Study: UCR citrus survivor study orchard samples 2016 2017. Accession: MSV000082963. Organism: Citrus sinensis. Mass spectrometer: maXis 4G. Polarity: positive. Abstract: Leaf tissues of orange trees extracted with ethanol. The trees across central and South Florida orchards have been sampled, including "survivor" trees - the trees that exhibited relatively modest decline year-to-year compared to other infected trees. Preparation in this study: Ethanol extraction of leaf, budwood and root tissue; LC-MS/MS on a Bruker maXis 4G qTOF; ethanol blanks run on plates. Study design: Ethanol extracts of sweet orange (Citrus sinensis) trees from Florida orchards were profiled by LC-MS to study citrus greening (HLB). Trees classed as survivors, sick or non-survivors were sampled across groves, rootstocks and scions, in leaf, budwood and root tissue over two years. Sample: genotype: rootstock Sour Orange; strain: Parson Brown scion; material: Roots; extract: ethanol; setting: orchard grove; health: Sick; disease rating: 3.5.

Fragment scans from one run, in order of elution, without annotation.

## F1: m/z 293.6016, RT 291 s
80.0314;13 / 95.0501;12 / 121.0993;11
147.0776;19 / 175.0367;13 / 180.0607;16
211.1171;12 / 211.9028;11 / 212.0741;11
264.0896;19 / 273.0854;14 / 276.0132;12
277.0378;11 / 282.0953;100 / 283.1749;11
284.6842;17 / 284.8092;12 / 291.0958;52

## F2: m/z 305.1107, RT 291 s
109.1058;13 / 129.0681;11 / 183.0546;11
193.0503;11 / 205.0537;11 / 206.0767;14
224.0877;13 / 242.0875;15 / 259.0974;15
266.1133;15 / 267.0872;12 / 267.1212;12
273.0954;14 / 282.0940;100 / 291.1058;17
294.1047;11 / 302.0942;13 / 305.1107;11

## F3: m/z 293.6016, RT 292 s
145.0730;8 / 164.0464;7 / 201.0511;8
203.0826;8 / 205.2377;10 / 213.0811;11
220.0805;12 / 221.0815;11 / 222.1435;11
235.0725;9 / 237.0730;11 / 248.0748;8
251.0923;17 / 261.0443;7 / 268.9040;11
270.9025;8 / 274.3144;9 / 282.0943;100

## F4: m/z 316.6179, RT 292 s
149.0593;18 / 197.0521;7 / 199.1049;5
200.0794;5 / 207.0872;5 / 213.0522;5
215.0755;5 / 225.0888;4 / 233.0822;4
251.0959;7 / 260.0988;5 / 268.0998;5
273.0872;14 / 282.0924;100 / 283.0941;6
285.1005;4 / 291.0990;8 / 294.1044;16

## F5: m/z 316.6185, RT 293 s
149.0583;100 / 150.0652;14 / 159.0773;17
181.0400;15 / 181.1001;12 / 213.0742;18
215.0903;13 / 225.0681;12 / 229.0797;19
246.0951;12 / 251.0956;12 / 263.1041;16
264.0847;16 / 273.0968;21 / 282.0635;15
284.0838;12 / 286.1064;13 / 291.1046;20

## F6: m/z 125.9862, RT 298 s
84.9601;100 / 90.1186;6 / 97.0105;7
102.9700;36 / 102.9903;10 / 125.9892;16

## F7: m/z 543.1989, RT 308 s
175.9862;6 / 281.0756;6 / 283.0942;100
284.0926;15 / 451.4944;7 / 454.0064;7
468.1440;7 / 489.4887;10 / 498.4940;43
498.9944;23 / 501.1369;10 / 507.5003;64
508.0071;26 / 509.9984;29 / 512.5178;7
513.6758;7 / 519.0068;39 / 541.1533;8

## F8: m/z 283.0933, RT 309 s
82.9349;41 / 95.0814;20 / 150.1295;28
159.1151;29 / 178.9237;29 / 183.1353;35
215.1368;22 / 216.9185;26 / 225.1079;39
234.9550;25 / 244.9410;20 / 245.0824;28
246.9109;41 / 263.0968;33 / 267.9051;46
268.1685;28 / 269.9193;100 / 270.9240;46

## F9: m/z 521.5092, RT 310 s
95.0106;14 / 131.0568;17 / 175.0720;16
201.0792;12 / 246.0264;13 / 273.0664;25
274.0730;100 / 275.0769;38 / 339.7061;15
419.0745;13 / 438.8367;24 / 458.8375;13
466.8415;12 / 477.0783;12 / 498.5027;22
507.9872;20 / 508.5120;18 / 519.2399;14

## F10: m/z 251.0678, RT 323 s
172.0141;1 / 251.0677;100

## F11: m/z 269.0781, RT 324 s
109.0286;22 / 165.8785;29 / 211.0721;30
213.0645;85 / 227.0723;42 / 229.0819;59
230.0796;32 / 235.0227;24 / 251.0629;82
256.2706;27 / 259.0767;71 / 259.2753;29
259.8598;34 / 266.0698;100 / 266.2903;22
267.0755;60 / 267.2934;24 / 269.0749;61

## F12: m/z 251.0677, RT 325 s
250.9838;1 / 251.0682;100

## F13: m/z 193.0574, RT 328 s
115.9035;16 / 128.0652;11 / 131.0483;20
133.0457;11 / 135.0447;22 / 142.0460;16
155.0635;11 / 156.0457;17 / 161.0354;100
161.1000;12 / 170.0157;15 / 170.0397;86
170.9584;12 / 179.0478;91 / 182.0577;21
184.0219;18 / 186.9910;16 / 193.0564;62

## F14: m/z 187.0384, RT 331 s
119.9757;13 / 131.0488;13 / 134.0574;10
142.0330;12 / 144.0417;14 / 149.0337;13
150.0381;12 / 152.0347;13 / 154.0270;14
159.0447;13 / 159.0665;12 / 162.0540;33
165.0551;12 / 174.0607;34 / 176.0681;31
179.0463;11 / 185.0712;35 / 187.0364;100

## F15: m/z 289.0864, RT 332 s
152.0318;6 / 155.0879;6 / 161.0377;14
175.0388;6 / 211.0748;9 / 213.0560;5
229.0851;35 / 230.0902;6 / 248.0637;10
251.0665;12 / 257.0672;40 / 266.0699;100
267.0766;11 / 267.2904;5 / 275.0741;88
276.0747;8 / 278.0851;5 / 285.0427;10

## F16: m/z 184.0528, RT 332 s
97.9711;7 / 128.0630;13 / 131.9731;7
141.0242;9 / 141.9586;12 / 142.0475;14
152.0336;17 / 155.0865;7 / 159.9719;13
161.0355;92 / 161.1969;7 / 168.9910;7
170.0422;100 / 173.0458;10 / 179.0462;67
182.0234;11 / 182.0519;28 / 184.0520;17

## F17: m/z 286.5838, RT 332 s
161.0281;4 / 165.0683;5 / 170.0442;6
175.0423;9 / 213.0547;4 / 229.0862;37
239.0457;4 / 240.0367;6 / 248.0623;6
257.0450;6 / 257.0625;9 / 266.0703;50
266.2618;4 / 266.2995;5 / 273.0738;6
274.0744;7 / 275.0750;100 / 285.0530;5

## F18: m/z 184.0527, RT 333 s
124.0350;6 / 129.0632;12 / 133.0467;6
133.9863;7 / 136.9850;6 / 143.0290;11
151.0510;8 / 152.0312;11 / 155.0858;7
159.9712;13 / 161.0364;86 / 164.9653;7
170.0403;100 / 170.2168;7 / 172.0507;7
173.0475;26 / 179.0480;13 / 182.0526;21

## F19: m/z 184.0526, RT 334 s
100.0389;5 / 113.9587;6 / 123.0083;5
128.0590;5 / 133.0405;6 / 133.9819;5
142.9839;12 / 152.0325;27 / 155.0841;8
159.9715;15 / 161.0357;71 / 170.0421;100
170.1704;6 / 170.1915;9 / 171.0446;5
179.0460;32 / 182.0512;12 / 184.0563;13

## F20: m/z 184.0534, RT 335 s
117.9806;10 / 128.0570;13 / 139.8468;10
141.9623;32 / 142.9889;12 / 152.0329;12
152.1686;12 / 156.0263;15 / 157.0624;12
159.9684;68 / 160.9846;10 / 161.0369;93
170.0403;100 / 171.0528;16 / 173.0117;13
173.0473;11 / 179.0484;37 / 182.0510;17

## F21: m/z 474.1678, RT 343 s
161.0277;4 / 171.0296;4 / 184.0838;4
190.0273;5 / 229.0848;18 / 246.0880;100
247.0958;16 / 248.0941;7 / 251.0691;26
266.0702;5 / 267.0879;4 / 269.0761;8
280.0657;5 / 303.0583;6 / 362.0986;5
368.0237;4 / 371.1056;9 / 467.1702;5

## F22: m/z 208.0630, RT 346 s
125.9857;12 / 143.9978;27 / 163.0301;10
163.1984;8 / 167.0128;12 / 167.0379;9
170.0165;10 / 176.0464;18 / 184.9657;11
185.0468;100 / 194.0492;94 / 197.0563;8
199.0492;10 / 199.0759;8 / 200.0515;45
201.0504;9 / 206.0611;12 / 208.0627;82

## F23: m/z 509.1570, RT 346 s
213.0524;4 / 228.1256;3 / 251.0676;28
252.0699;5 / 259.0956;8 / 269.0790;14
280.9679;4 / 281.0786;100 / 282.0817;17
299.0919;30 / 300.0966;5 / 303.0515;9
322.1078;5 / 385.2099;3 / 388.8947;4
392.1063;4 / 401.1084;8 / 482.8585;4

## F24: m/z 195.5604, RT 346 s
116.0651;13 / 119.0558;15 / 133.0186;16
135.0432;12 / 142.0445;11 / 147.0208;19
152.0346;14 / 161.0347;69 / 165.0539;12
170.0428;85 / 170.2093;13 / 174.0942;18
174.9676;19 / 177.0344;10 / 179.0491;100
182.0475;33 / 193.0612;67 / 194.0495;15

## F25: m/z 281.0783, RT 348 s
281.0782;100

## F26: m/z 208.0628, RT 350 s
83.0460;7 / 105.0344;6 / 114.9721;12
143.9961;17 / 153.0688;8 / 162.0092;13
170.0263;8 / 176.0416;37 / 176.9779;10
184.9998;9 / 185.0461;48 / 188.2349;7
194.0522;87 / 196.7900;8 / 197.0536;10
199.0561;14 / 201.1138;8 / 208.0625;100

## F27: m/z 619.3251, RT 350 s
203.0694;3 / 259.1663;7 / 281.0791;12
299.0827;5 / 361.2350;100 / 362.2376;24
363.2414;3 / 365.1307;3

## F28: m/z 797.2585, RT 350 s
203.0677;3 / 218.0917;3 / 241.0837;4
246.0338;4 / 259.0968;3 / 281.0785;100
282.0799;4 / 288.0926;3 / 299.0881;26
307.0647;3 / 322.1031;5 / 348.2507;4
366.1038;3 / 374.9070;4 / 495.1423;3
539.1695;23 / 540.1758;9 / 541.1794;4

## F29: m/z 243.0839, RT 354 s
85.0650;15 / 113.9631;14 / 116.0023;22
119.0493;13 / 127.0543;17 / 131.0558;16
131.9774;13 / 139.0202;18 / 169.0243;16
175.0387;100 / 188.0732;16 / 209.0418;17
227.0747;95 / 228.0753;32 / 232.2057;15
239.0545;14 / 239.9388;17 / 241.0839;17

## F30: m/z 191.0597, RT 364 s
127.0517;8 / 131.0455;9 / 132.0499;9
134.0728;14 / 158.9577;14 / 159.0400;20
160.0450;9 / 168.0451;22 / 177.0521;44
183.0832;10 / 186.0568;100 / 191.0631;14

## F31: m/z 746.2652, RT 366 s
259.0964;22 / 262.0753;69 / 265.0829;63
266.0907;7 / 271.0816;25 / 280.0858;65
289.0910;14 / 298.0981;6 / 365.1335;8
383.1227;27 / 392.1264;50 / 485.1740;16
485.6786;11 / 504.1711;100 / 504.6708;46
505.1736;26 / 505.6722;9 / 507.1809;7

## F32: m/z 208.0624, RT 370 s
84.9587;14 / 125.9852;10 / 128.0587;5
143.9972;16 / 158.0318;10 / 162.0055;9
167.0369;19 / 167.0681;5 / 174.9801;6
175.0192;10 / 176.0401;100 / 184.9753;8
185.0464;86 / 188.0527;8 / 194.0513;36
196.0783;5 / 199.0685;6 / 206.0550;7

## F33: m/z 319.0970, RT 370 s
161.0551;8 / 189.0513;8 / 205.0458;8
217.0493;17 / 239.0469;9 / 241.0897;15
259.0969;62 / 260.0950;7 / 278.0705;32
281.0794;66 / 287.0735;31 / 296.0793;91
296.2810;7 / 296.3140;7 / 297.0932;11
305.0855;100 / 306.0800;12 / 315.0554;16

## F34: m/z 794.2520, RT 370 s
281.0310;6 / 281.0782;100 / 282.0817;11
283.0809;4 / 299.0889;36 / 322.1028;3
536.1566;5 / 536.6612;4 / 539.1678;43
540.1705;11

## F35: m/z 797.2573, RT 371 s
210.0812;3 / 267.0619;2 / 280.9964;2
281.0781;100 / 282.0811;23 / 299.0899;30
300.0852;9 / 322.1063;3 / 493.7440;2
539.1017;2 / 539.1643;23 / 540.1719;9
564.9366;3 / 582.5535;3 / 583.2519;2
606.7178;2 / 624.7825;2 / 718.9060;2

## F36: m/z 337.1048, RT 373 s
80.9498;4 / 111.1135;6 / 154.0269;7
168.9813;4 / 169.1274;5 / 173.0096;5
198.0624;6 / 225.0909;7 / 229.0714;5
237.0406;6 / 278.1148;6 / 293.0764;4
310.0657;11 / 316.9047;6 / 319.1070;9
319.2431;5 / 325.0987;11 / 337.1031;100

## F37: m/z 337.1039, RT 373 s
74.9759;6 / 121.0555;4 / 205.0796;4
229.0858;4 / 261.0321;5 / 281.0696;6
297.0601;4 / 308.1056;7 / 308.9124;5
310.0731;13 / 312.9392;10 / 313.2208;5
313.9291;4 / 318.9288;5 / 321.2506;5
322.3454;5 / 325.0871;7 / 337.1020;100

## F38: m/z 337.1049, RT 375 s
110.0744;5 / 145.1019;5 / 175.0392;6
204.0366;5 / 229.0652;7 / 229.0926;7
239.0676;6 / 290.9031;5 / 305.0814;9
307.7773;5 / 310.0717;17 / 310.1089;6
312.9240;8 / 315.1057;6 / 317.9395;5
319.0690;5 / 329.9168;5 / 337.1018;100

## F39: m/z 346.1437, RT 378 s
105.0335;57 / 106.0349;3 / 117.8623;3
159.0852;3 / 181.0999;4 / 195.0580;3
222.1006;3 / 223.0940;8 / 224.0582;3
224.1055;100 / 225.1112;27 / 226.1103;3
229.0703;3 / 261.0741;6 / 262.0739;6
279.0795;3 / 287.9310;4 / 325.1008;3

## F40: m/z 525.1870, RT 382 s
147.1140;14 / 189.0529;18 / 208.1075;13
253.0459;26 / 265.0846;17 / 266.0915;14
267.0637;100 / 267.0973;81 / 268.0971;22
272.0529;15 / 280.1327;12 / 281.0825;49
282.0855;12 / 295.0922;22 / 299.0876;13
307.0929;24 / 507.1427;18 / 523.1733;33

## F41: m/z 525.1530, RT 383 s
125.0028;4 / 175.0380;4 / 251.0707;5
253.0488;22 / 254.0496;4 / 265.0820;6
267.0625;37 / 267.0989;8 / 268.0688;5
281.0763;9 / 295.0989;12 / 321.1063;7
415.0798;7 / 473.1545;4 / 498.0529;4
523.0773;4 / 523.1669;6 / 525.1533;100

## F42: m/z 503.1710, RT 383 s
131.0459;17 / 175.0377;53 / 177.0559;16
189.0154;22 / 189.0554;100 / 190.0534;15
203.0350;17 / 203.0715;17 / 229.0886;18
243.0977;15 / 257.1173;26 / 267.1022;41
272.0560;18 / 281.1166;44 / 299.1321;26
469.1577;25 / 479.1209;17 / 503.1637;19

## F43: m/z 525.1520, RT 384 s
148.1339;11 / 229.0783;10 / 246.0869;15
253.0449;14 / 267.0681;34 / 267.1048;17
268.0676;20 / 270.0443;15 / 283.1026;10
289.0887;10 / 295.0927;19 / 367.1910;10
380.0193;11 / 508.0005;16 / 522.3139;10
523.1599;12 / 523.1967;10 / 525.1521;100

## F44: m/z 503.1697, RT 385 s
189.0539;100 / 189.0905;20 / 203.0351;26
203.0707;34 / 204.0761;21 / 213.0550;25
241.0836;30 / 245.0821;60 / 257.1195;32
259.0764;28 / 259.0993;36 / 272.0578;18
273.0652;43 / 281.1234;33 / 359.8646;19
462.8352;28 / 500.1235;26 / 501.1662;30

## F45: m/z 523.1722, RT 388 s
107.0885;9 / 177.0434;9 / 177.1314;9
259.0936;8 / 264.2977;9 / 265.0865;66
266.0897;8 / 267.0521;10 / 267.0938;8
281.0812;94 / 282.0836;13 / 299.0883;26
412.1894;8 / 498.4937;24 / 498.9889;11
507.5073;23 / 521.1595;8 / 523.1750;100

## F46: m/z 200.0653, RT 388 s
158.0015;94 / 167.0402;41 / 168.0424;35
169.0706;29 / 171.0429;28 / 175.9685;36
176.0135;58 / 176.9746;50 / 177.0485;47
185.0480;56 / 186.0317;30 / 186.0533;90
189.0576;33 / 189.8635;29 / 193.8005;51
194.9806;35 / 197.0532;33 / 200.0630;100

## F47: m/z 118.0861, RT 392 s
102.0128;5 / 118.0855;100

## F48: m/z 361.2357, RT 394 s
133.1039;16 / 161.1329;13 / 181.1079;10
240.0719;9 / 240.0989;54 / 259.1670;32
269.7686;9 / 295.0504;10 / 299.9008;18
309.6827;13 / 310.8969;12 / 331.0406;19
332.8697;9 / 335.9096;12 / 342.7973;11
354.0828;9 / 359.2381;10 / 361.2319;100

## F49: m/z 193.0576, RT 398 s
126.0152;6 / 129.0864;7 / 138.0351;6
148.0368;5 / 149.0356;7 / 155.1302;6
159.0410;6 / 160.0477;7 / 163.9890;11
169.0541;22 / 170.0407;12 / 171.0136;8
178.0571;100 / 181.0664;15 / 185.0587;8
187.0631;52 / 188.0627;8 / 190.0700;35

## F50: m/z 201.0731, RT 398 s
142.0816;4 / 151.0398;5 / 152.0763;5
155.0683;4 / 156.1029;5 / 163.0324;5
164.1526;4 / 175.0343;5 / 176.9803;10
178.0569;100 / 186.0905;4 / 187.0271;4
187.0611;66 / 190.0723;11 / 192.0674;5
194.9617;5 / 194.9910;5 / 201.0714;34

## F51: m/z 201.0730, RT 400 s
135.8639;8 / 140.0278;6 / 145.0631;7
147.0399;6 / 157.0672;8 / 159.0396;6
160.0477;10 / 169.0507;12 / 174.9957;6
177.9932;6 / 178.0563;100 / 178.2290;7
185.8350;8 / 187.0632;53 / 189.7939;7
190.0717;9 / 197.0488;6 / 201.0736;76

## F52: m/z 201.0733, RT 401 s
98.9864;4 / 128.9501;6 / 131.0535;6
141.0711;5 / 147.0465;5 / 151.0448;5
158.9619;6 / 159.0352;6 / 160.0497;5
169.0541;27 / 176.9789;13 / 178.0577;100
187.0624;71 / 187.2004;4 / 190.0615;6
192.0659;21 / 197.0598;5 / 199.0136;5

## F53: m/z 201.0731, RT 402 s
119.0916;9 / 128.0676;6 / 149.0379;20
159.1158;10 / 160.0420;6 / 169.0528;13
171.0424;7 / 172.0585;11 / 176.9940;6
178.0577;100 / 181.0695;6 / 187.0621;43
188.8865;10 / 189.0528;13 / 189.9901;8
190.0659;17 / 192.0695;16 / 201.0726;48

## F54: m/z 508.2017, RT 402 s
245.1177;14 / 246.1207;2 / 265.0839;3
267.0996;100 / 268.1021;10 / 282.1006;4
285.1088;28 / 291.1068;10 / 308.1265;4
395.1531;19 / 395.6547;11 / 396.1531;4
404.6569;2 / 508.2030;3

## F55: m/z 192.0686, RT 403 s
124.1070;10 / 128.9504;11 / 131.0871;12
154.0389;12 / 156.0421;13 / 160.0458;18
169.0537;15 / 172.0484;14 / 178.0561;100
178.8116;9 / 185.0592;8 / 187.0521;15
190.0669;30

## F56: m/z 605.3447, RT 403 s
101.0613;7 / 109.0354;4 / 117.0732;4
125.0569;5 / 161.1332;14 / 195.1151;4
206.9424;5 / 245.1192;4 / 259.1649;35
260.1633;4 / 264.0720;7 / 287.1296;4
361.2346;100 / 362.2008;4 / 362.2375;12
377.1350;5 / 488.2022;5 / 560.4931;5

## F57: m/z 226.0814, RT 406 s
129.0695;26 / 141.9827;26 / 159.0420;30
165.0674;50 / 169.0658;35 / 173.0562;46
175.0457;40 / 181.0222;41 / 183.0408;30
187.0703;46 / 190.0687;28 / 193.0477;26
194.0528;38 / 200.0545;36 / 203.0656;42
211.0725;34 / 212.0683;100 / 214.0627;71

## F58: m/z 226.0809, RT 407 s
155.8378;20 / 159.0438;22 / 173.0614;28
175.0416;61 / 176.0535;20 / 179.0845;22
184.9707;24 / 187.0460;25 / 187.0611;25
200.0391;29 / 203.0635;49 / 212.0716;100
213.0596;31 / 214.0576;88 / 215.0664;22
217.0727;21 / 224.0710;21 / 226.0813;21

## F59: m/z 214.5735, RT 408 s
84.9589;39 / 102.9728;36 / 124.8626;19
160.0609;19 / 163.0116;19 / 167.9494;19
170.0408;56 / 174.0245;21 / 175.0348;31
177.0126;20 / 179.0476;18 / 184.0503;34
185.0469;36 / 191.0368;18 / 193.0587;38
199.0723;22 / 203.0639;100 / 212.0699;99

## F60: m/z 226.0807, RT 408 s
128.0649;39 / 143.0124;40 / 147.0468;40
151.1145;40 / 155.0741;36 / 159.0467;89
175.0413;100 / 178.9927;36 / 186.0639;37
187.0371;34 / 187.0737;67 / 190.0676;56
194.0590;39 / 196.1171;41 / 201.0915;54
204.9688;46 / 216.0513;37 / 222.0842;49
